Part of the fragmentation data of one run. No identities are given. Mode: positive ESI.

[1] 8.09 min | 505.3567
Strong (> 40 %) | 502.386 505.357
Medium (10–40 %) | 503.387
Weak (≤ 10 %) | 101.062 501.383 503.342

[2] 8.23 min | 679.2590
Strong (> 40 %) | 337.108 365.142
Medium (10–40 %) | 338.112 366.143
Weak (≤ 10 %) | 184.076 677.474

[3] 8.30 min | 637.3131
Strong (> 40 %) | 581.250 637.314
Medium (10–40 %) | 337.028 393.091 525.187 582.253
Weak (≤ 10 %) | 147.118 239.052 394.096 469.123 526.190 583.254

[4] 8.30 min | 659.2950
Strong (> 40 %) | 659.296
Medium (10–40 %) | 657.460
Weak (≤ 10 %) | 179.068 525.195 581.252 582.256 583.258 601.318 602.323 639.319 656.451

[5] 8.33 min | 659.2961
Strong (> 40 %) | 659.297
Medium (10–40 %) | 657.465
Weak (≤ 10 %) | 133.091 145.107 149.065 169.086 391.164 583.251 639.322 656.460 657.394

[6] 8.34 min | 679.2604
Strong (> 40 %) | 337.110 365.140
Medium (10–40 %) | 366.145 581.248 637.313 676.476
Weak (≤ 10 %) | 338.112 367.148 525.189 582.256 638.318 675.473 677.471

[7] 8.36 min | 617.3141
Strong (> 40 %) | 540.012 617.313
Medium (10–40 %) | 179.070 259.038 269.139 315.101 389.175 393.977 413.980 455.990 475.999 477.994 558.023 561.249
Weak (≤ 10 %) | 331.096 351.962 415.976 543.242

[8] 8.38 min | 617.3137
Strong (> 40 %) | 540.012 617.314
Medium (10–40 %) | 179.070 259.037 269.139 315.100 389.172 393.975 413.984 415.977 455.993 475.998 477.995 558.023 561.249
Weak (≤ 10 %) | 275.032 331.095 331.955

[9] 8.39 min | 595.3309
Strong (> 40 %) | 180.992
Medium (10–40 %) | 99.008 155.074 162.981 199.002 409.133
Weak (≤ 10 %) | 89.025 89.063 117.094 133.088 152.997 173.082 177.115 237.054 297.006 353.074 593.347 593.410

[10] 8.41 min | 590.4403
Strong (> 40 %) | 587.421
Medium (10–40 %) | 588.422
Weak (≤ 10 %) | 79.068 87.044 108.087 115.078 117.093 157.124 175.135 180.993 209.061 233.174 411.367

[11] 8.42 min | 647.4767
Strong (> 40 %) | 337.109 647.479
Weak (≤ 10 %) | 338.112 519.264 645.438

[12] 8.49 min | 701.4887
Strong (> 40 %) | 701.489
Weak (≤ 10 %) | 184.076 309.283 310.285 311.290 365.141 699.460

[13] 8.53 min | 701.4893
Strong (> 40 %) | 701.488
Medium (10–40 %) | 184.075
Weak (≤ 10 %) | 115.078 133.086 309.062 309.284 310.285 337.057 337.110 337.280 339.295 349.060 365.138 367.066 439.380 699.436

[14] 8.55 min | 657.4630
Strong (> 40 %) | 657.464
Weak (≤ 10 %) | 125.099 309.282 310.283 311.291 338.114 654.382 654.453 655.359 655.402 655.452

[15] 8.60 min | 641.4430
Strong (> 40 %) | 641.443
Weak (≤ 10 %) | 117.091 175.136 186.128 227.126 233.177 305.162 313.198 325.203 337.108 389.257 447.300 455.338 505.338 563.383 621.432 638.425 639.430

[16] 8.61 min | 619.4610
Strong (> 40 %) | 540.012
Medium (10–40 %) | 393.975 413.981 415.976 455.993 475.999 477.994 558.022
Weak (≤ 10 %) | 289.947 331.957 351.963 353.959 371.970 457.989 541.013

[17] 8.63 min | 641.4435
Strong (> 40 %) | 641.443
Weak (≤ 10 %) | 117.092 175.134 233.177 297.283 303.143 305.162 325.202 331.214 337.106 371.245 389.257 447.301 505.339 563.383 621.425 638.435 639.441

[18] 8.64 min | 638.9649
Strong (> 40 %) | 117.092 175.136 255.159 303.144 325.202 337.106 389.255 447.296 505.335 637.443
Medium (10–40 %) | 186.126 199.134 331.213 563.382 635.417 635.489 636.416 637.376

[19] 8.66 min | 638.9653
Strong (> 40 %) | 117.092 175.136 303.145 325.203 337.110 389.251 447.300 635.426 635.485 637.437
Medium (10–40 %) | 115.077 157.124 305.161 313.197 390.247 505.342 563.391 636.418

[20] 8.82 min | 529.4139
Strong (> 40 %) | 529.414
Weak (≤ 10 %) | 251.061 527.398

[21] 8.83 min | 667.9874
Strong (> 40 %) | 117.092 175.135 389.255 447.297 505.338 563.381 621.426 665.505
Medium (10–40 %) | 157.106 157.122 186.125 233.179 313.205 371.244 506.344 564.386 665.403 666.440

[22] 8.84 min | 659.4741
Strong (> 40 %) | 117.093 175.135 389.255 447.298 505.342 563.382
Medium (10–40 %) | 87.047 99.082 115.077 157.125 184.076 186.125 233.178 313.202 331.212 448.303 621.427 657.495

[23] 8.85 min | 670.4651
Strong (> 40 %) | 670.464
Weak (≤ 10 %) | 117.092 157.105 175.135 233.181 313.201 331.214 365.143 371.246 389.254 407.207 447.297 487.171 505.343 563.381 621.421 667.523 668.514

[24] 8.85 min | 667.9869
Strong (> 40 %) | 117.092 175.135 389.257 447.299 505.343 563.381 621.428 665.504
Medium (10–40 %) | 99.081 115.076 186.127 233.180 278.991 313.198 331.214 448.299 665.408 666.483

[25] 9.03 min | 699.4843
Strong (> 40 %) | 699.486
Weak (≤ 10 %) | 117.092 157.107 157.122 175.135 184.075 186.126 233.178 313.204 331.213 389.253 447.298 505.338 563.381 621.427 679.466 696.486 697.475

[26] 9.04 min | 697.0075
Strong (> 40 %) | 117.092 175.134 389.255 447.299 505.341 563.382 693.461 694.463
Medium (10–40 %) | 115.076 157.106 157.121 186.126 233.179 313.203 331.216 621.420 679.468 695.473

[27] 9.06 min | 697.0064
Strong (> 40 %) | 117.092 175.134 389.254 693.462 694.460
Medium (10–40 %) | 115.077 157.105 157.125 186.126 233.176 390.259 447.296 505.342 506.348 563.380 621.424 679.466 695.466

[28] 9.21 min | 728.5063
Strong (> 40 %) | 728.505
Medium (10–40 %) | 725.502 725.842
Weak (≤ 10 %) | 117.092 157.107 175.134 184.074 186.126 233.177 389.254 447.297 505.337 563.384 621.424 679.466 724.976 726.176 726.506

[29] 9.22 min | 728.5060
Strong (> 40 %) | 728.505
Weak (≤ 10 %) | 117.091 157.104 175.134 184.075 186.126 331.211 389.256 447.295 505.340 563.381 621.424 679.468 724.976 725.502 725.840 726.173 726.504

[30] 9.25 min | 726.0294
Strong (> 40 %) | 117.091 157.106 157.123 175.135 186.126 233.178 313.201 389.253 447.298 505.340 563.383 621.424 679.464 723.400 724.399 724.472
Medium (10–40 %) | 99.081 331.212

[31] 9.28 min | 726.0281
Strong (> 40 %) | 115.076 117.092 157.105 175.134 389.255 447.296 505.339 563.381 621.424 679.464 723.401
Medium (10–40 %) | 186.126 233.176 313.199 337.108 438.293 622.427 724.482

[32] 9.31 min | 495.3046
Strong (> 40 %) | 495.305
Weak (≤ 10 %) | 184.073 337.110 419.264 492.364

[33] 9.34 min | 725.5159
Strong (> 40 %) | 723.398
Medium (10–40 %) | 447.296 667.339
Weak (≤ 10 %) | 115.077 117.092 157.105 175.135 186.123 313.200 389.255 467.315 496.332 505.337 563.380 611.277 621.424 668.338 679.467

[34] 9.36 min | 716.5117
Strong (> 40 %) | 713.482 713.983 714.486
Medium (10–40 %) | 115.076 117.093 157.124 175.135 184.075 389.255 438.292 447.293 467.314 505.340 563.383 577.523 679.467 714.986
Weak (≤ 10 %) | 387.238

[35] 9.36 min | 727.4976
Strong (> 40 %) | 725.508 725.839 727.498
Medium (10–40 %) | 724.399 725.402
Weak (≤ 10 %) | 115.077 117.092 184.073 186.125 351.227 361.279 389.254 438.289 496.331 505.341 621.423 668.349 679.466

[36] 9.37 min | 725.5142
Strong (> 40 %) | 723.401 725.505
Medium (10–40 %) | 389.253 409.274 447.294 667.335
Weak (≤ 10 %) | 115.076 117.092 186.125 361.275 380.248 438.291 467.313 496.334 505.341 621.327 621.422 679.466

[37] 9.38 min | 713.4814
Strong (> 40 %) | 713.481
Medium (10–40 %) | 115.076 117.092
Weak (≤ 10 %) | 87.044 99.082 108.087 157.124 166.129 175.135 184.075 233.176 389.256 447.297 505.342 563.378 621.424 679.467 711.550

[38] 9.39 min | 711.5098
Strong (> 40 %) | 87.045 108.087 117.092 157.123 175.133 365.139 366.143 709.473
Medium (10–40 %) | 99.082 115.076 137.108 166.128 233.177 389.253 447.296 505.338 679.464 709.972

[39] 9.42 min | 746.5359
Strong (> 40 %) | 117.092 175.134 184.075 389.255 447.297 505.339
Medium (10–40 %) | 115.075 157.124 186.127 233.176 313.199 331.211 506.340 563.382 603.541 621.423 679.468 737.511

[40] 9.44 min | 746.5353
Strong (> 40 %) | 115.076 117.092 175.134 184.075 233.177 389.254 447.295 505.338 563.380 621.425
Medium (10–40 %) | 157.105 157.123 186.126 313.200 331.213 448.300 679.465 737.510

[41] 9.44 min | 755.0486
Strong (> 40 %) | 117.092 157.106 175.135 184.074 186.126 233.176 361.275 389.252 447.298 505.339 563.380 621.425 679.462 737.509
Medium (10–40 %) | 157.120 215.148 331.212 680.466

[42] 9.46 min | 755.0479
Strong (> 40 %) | 117.092 175.134 184.075 186.126 361.277 389.254 447.297 505.340 563.380 621.420 679.468 737.509
Medium (10–40 %) | 115.077 157.105 157.122 233.177 313.200 680.469

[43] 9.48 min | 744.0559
Strong (> 40 %) | 115.076 117.092 175.134 184.075 233.178 389.255 447.296 505.339 563.381 621.424 679.468 737.508
Medium (10–40 %) | 99.081 157.106 157.123 186.125 331.212 387.238

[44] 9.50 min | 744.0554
Strong (> 40 %) | 115.076 117.092 175.134 184.075 389.255 447.296 505.339
Medium (10–40 %) | 157.123 186.125 233.177 313.200 331.210 445.280 563.380 603.539 621.422 679.464 742.501

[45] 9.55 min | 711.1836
Strong (> 40 %) | 108.087 117.092 175.134 365.139 366.141
Medium (10–40 %) | 87.045 115.076 137.108 157.124 166.130 186.127 233.175 262.252 367.144 505.337 563.379 679.464 708.505

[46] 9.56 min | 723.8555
Strong (> 40 %) | 99.082 117.093 175.135 389.254 409.273 438.293 447.296 467.314 496.334 505.340 563.384 679.470 720.505 720.987 721.500
Medium (10–40 %) | 87.045 467.810 621.422

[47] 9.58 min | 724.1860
Strong (> 40 %) | 117.092 157.121 175.134 233.176 380.251 389.253 409.270 438.292 447.296 467.314 496.334 505.340 563.379 679.468 720.991 721.497 722.491
Medium (10–40 %) | 621.429

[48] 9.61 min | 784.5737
Strong (> 40 %) | 184.075
Medium (10–40 %) | 117.092 157.105 157.123 175.134 186.125 233.177 331.211 389.255 447.295 505.337 563.381 564.383 621.423 679.460 737.507
Weak (≤ 10 %) | 506.343 680.466

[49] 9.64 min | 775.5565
Strong (> 40 %) | 115.076 117.092 175.134 184.075 233.177 389.255 447.297 505.339 563.380 621.421 679.465
Medium (10–40 %) | 99.081 157.106 157.122 186.126 331.211 448.300 737.509

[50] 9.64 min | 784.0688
Strong (> 40 %) | 117.092 175.134 184.075 389.253 447.297 505.339 563.381 621.421 679.464
Medium (10–40 %) | 115.077 157.105 157.123 186.126 233.176 313.199 506.341 564.384 737.502

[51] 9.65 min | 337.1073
Strong (> 40 %) | 337.108
Weak (≤ 10 %) | 335.184

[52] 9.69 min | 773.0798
Strong (> 40 %) | 115.076 117.092 175.134 184.074 233.177 389.253 447.295 505.340 563.381 621.428 679.465 771.527
Medium (10–40 %) | 157.105 157.123 331.213 387.239 445.284 737.509

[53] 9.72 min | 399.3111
Strong (> 40 %) | 399.311
Medium (10–40 %) | 396.462
Weak (≤ 10 %) | 115.964 116.974 117.960 397.291 397.462

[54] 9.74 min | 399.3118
Strong (> 40 %) | 399.310
Medium (10–40 %) | 396.461
Weak (≤ 10 %) | 115.965 116.972 133.973 397.463

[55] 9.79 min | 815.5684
Strong (> 40 %) | 815.568
Weak (≤ 10 %) | 99.081 117.091 157.106 175.135 186.127 215.166 233.176 331.212 389.255 447.297 505.339 563.375 621.422 679.467 737.509 738.516 795.552

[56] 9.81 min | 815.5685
Strong (> 40 %) | 815.567
Weak (≤ 10 %) | 115.077 117.093 157.106 175.134 186.126 233.176 331.214 389.255 447.295 505.338 506.336 563.381 621.422 622.424 679.463 737.505 795.548

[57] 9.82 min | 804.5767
Strong (> 40 %) | 115.076 117.092 157.105 157.124 175.134 233.177 389.254 447.296 505.339 563.379 621.423 679.468 737.508
Medium (10–40 %) | 99.081 186.126 564.380 680.465 795.545

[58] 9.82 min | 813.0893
Strong (> 40 %) | 117.092 157.105 157.122 175.134 186.127 233.176 389.254 447.297 505.341 563.377 621.424 679.463 737.506 795.554
Medium (10–40 %) | 99.080 184.075 215.147 244.167

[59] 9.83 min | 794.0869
Strong (> 40 %) | 108.087 115.077 117.092 175.134 233.177
Medium (10–40 %) | 87.045 99.082 137.107 157.123 166.128 291.219
Weak (≤ 10 %) | 101.097 159.142 184.075 215.165 292.224 367.272 425.316

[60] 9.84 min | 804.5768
Strong (> 40 %) | 115.076 117.092 157.123 175.135 233.177 389.254 447.296 505.339 563.382 621.422 679.465 737.505
Medium (10–40 %) | 99.081 157.106 186.125 313.202 331.212 795.549

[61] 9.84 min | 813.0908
Strong (> 40 %) | 117.092 157.124 175.134 186.126 389.253 447.296 505.337 506.344 563.380 621.421 679.466 737.506
Medium (10–40 %) | 115.076 157.105 233.177 448.299 622.426 795.553

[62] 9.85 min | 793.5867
Strong (> 40 %) | 108.087 115.076 117.092 157.123 175.134 233.177
Medium (10–40 %) | 87.044 99.081 137.107 159.137 166.130 176.138 291.217 309.229 367.271
Weak (≤ 10 %) | 79.066 101.099 184.075

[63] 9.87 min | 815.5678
Strong (> 40 %) | 815.568
Weak (≤ 10 %) | 117.092 157.106 157.123 175.134 186.126 233.175 389.253 447.296 505.337 563.381 621.422 622.429 679.464 680.470 737.507 738.509 795.549

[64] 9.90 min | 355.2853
Strong (> 40 %) | 354.411 355.285
Medium (10–40 %) | 355.415

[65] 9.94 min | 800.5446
Strong (> 40 %) | 800.544
Medium (10–40 %) | 117.092 175.133 389.255 447.296 505.339 563.378 621.420 737.508
Weak (≤ 10 %) | 87.044 115.076 157.103 157.123 186.125 233.178 445.279 679.471 738.508

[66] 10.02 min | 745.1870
Strong (> 40 %) | 745.185
Medium (10–40 %) | 262.254 496.332
Weak (≤ 10 %) | 87.045 108.088 117.093 157.123 175.134 263.258 409.270 438.287 447.298 467.312 525.357 544.511 563.379 679.465 737.510

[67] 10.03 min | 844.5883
Strong (> 40 %) | 844.588
Weak (≤ 10 %) | 99.081 117.092 157.105 157.122 175.134 186.125 215.148 233.176 389.252 447.297 505.337 563.380 564.385 621.423 679.466 737.509 795.546

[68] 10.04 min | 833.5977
Strong (> 40 %) | 117.092 157.123 175.134 389.254 447.296 505.338 563.380 621.423 679.463
Medium (10–40 %) | 99.081 108.087 115.076 157.107 186.125 233.177 737.508 738.514 795.548

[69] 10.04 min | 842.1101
Strong (> 40 %) | 99.081 115.077 117.092 157.106 157.124 175.135 186.126 233.177 389.252 447.298 505.338 563.380 621.425 679.464 737.507 795.551
Medium (10–40 %) | 215.148 313.201

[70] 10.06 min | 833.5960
Strong (> 40 %) | 115.077 117.091 157.122 175.134 233.178 389.253 447.295 505.337 563.381 621.420 679.466 737.505
Medium (10–40 %) | 99.081 157.106 186.126 313.201 795.547 830.069

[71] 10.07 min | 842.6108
Strong (> 40 %) | 117.092 157.124 175.133 186.125 233.177 389.254 447.297 505.337 563.379 621.420 679.463 737.508 795.548
Medium (10–40 %) | 99.080 115.076 157.104 448.298 564.383

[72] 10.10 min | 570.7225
Strong (> 40 %) | 570.723
Medium (10–40 %) | 174.073 249.063
Weak (≤ 10 %) | 203.092 207.019 209.034 232.116 247.049 261.138 307.106 337.105 365.145 389.253 423.190 447.297 505.337 563.382 564.378

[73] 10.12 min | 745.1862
Strong (> 40 %) | 745.185
Medium (10–40 %) | 525.357
Weak (≤ 10 %) | 117.091 175.134 186.125 380.248 409.271 438.289 438.792 447.296 467.314 467.817 496.329 505.336 563.378 621.422 679.466 737.506

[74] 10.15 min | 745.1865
Strong (> 40 %) | 745.187
Medium (10–40 %) | 447.297 467.313 737.505
Weak (≤ 10 %) | 117.093 175.134 186.124 351.230 389.252 409.272 409.769 438.292 496.333 505.337 525.355 554.379 563.378 679.466

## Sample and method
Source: Homo sapiens
Instrument: maXis
Preparation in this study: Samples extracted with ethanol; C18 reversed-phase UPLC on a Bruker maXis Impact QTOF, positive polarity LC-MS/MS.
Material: oral cavity swab
Method: C18 RP-UPLC maXis Impact positive mode
Clinical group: healthy late preterm infant
